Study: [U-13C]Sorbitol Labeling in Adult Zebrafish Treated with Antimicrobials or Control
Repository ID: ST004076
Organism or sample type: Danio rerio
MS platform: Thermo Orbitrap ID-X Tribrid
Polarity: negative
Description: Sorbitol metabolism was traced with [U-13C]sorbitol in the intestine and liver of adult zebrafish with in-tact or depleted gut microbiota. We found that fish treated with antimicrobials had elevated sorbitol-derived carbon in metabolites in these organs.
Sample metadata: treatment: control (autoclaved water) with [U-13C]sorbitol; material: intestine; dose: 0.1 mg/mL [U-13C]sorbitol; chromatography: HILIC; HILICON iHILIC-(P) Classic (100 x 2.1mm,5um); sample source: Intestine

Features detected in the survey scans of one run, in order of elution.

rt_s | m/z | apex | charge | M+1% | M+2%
433 | 179.061 | 4.6e3 | - | - | -
433 | 112.052 | 4.5e3 | - | - | -
433 | 121.944 | 4.1e3 | - | - | -
434 | 131.038 | 2.1e4 | 1 | 4 | 7
434 | 215.037 | 6.8e3 | - | - | -
434 | 179.061 | 5.0e3 | - | - | -
434 | 217.037 | 4.6e3 | - | - | -
434 | 159.077 | 4.4e3 | - | - | -
434 | 87.009 | 1.1e4 | - | - | -
436 | 105.020 | 3.9e3 | - | - | -
436 | 162.982 | 2.5e4 | - | - | -
437 | 105.019 | 8.7e3 | - | - | -
437 | 116.934 | 8.1e3 | - | - | -
437 | 99.009 | 4.2e3 | - | - | -
437 | 134.895 | 4.4e4 | - | - | -
438 | 162.982 | 2.4e4 | - | - | -
439 | 125.900 | 5.8e4 | 1 | 2 | -
439 | 119.947 | 1.6e4 | - | - | -
439 | 180.030 | 1.5e4 | - | - | -
439 | 75.009 | 6.0e3 | - | - | -
439 | 189.088 | 4.3e3 | - | - | -
440 | 88.041 | 8.0e4 | 1 | 2 | -
440 | 270.103 | 4.5e3 | - | - | -
442 | 116.935 | 5.0e3 | - | - | -
442 | 173.011 | 4.1e3 | - | - | -
443 | 73.030 | 2.3e4 | - | - | -
443 | 136.863 | 7.2e3 | - | - | -
443 | 132.868 | 2.6e4 | - | - | -
443 | 215.027 | 5.5e3 | - | - | -
444 | 218.035 | 4.8e3 | - | - | -
444 | 113.000 | 4.0e3 | - | - | -
445 | 134.895 | 1.4e5 | - | - | -
445 | 199.805 | 8.4e3 | - | - | -
445 | 175.072 | 7.2e3 | - | - | -
445 | 195.812 | 6.5e3 | - | - | -
445 | 197.808 | 1.6e4 | - | - | -
445 | 208.987 | 4.7e3 | - | - | -
445 | 275.095 | 4.0e3 | - | - | -
446 | 195.811 | 1.2e4 | - | - | -
446 | 129.020 | 4.6e3 | - | - | -
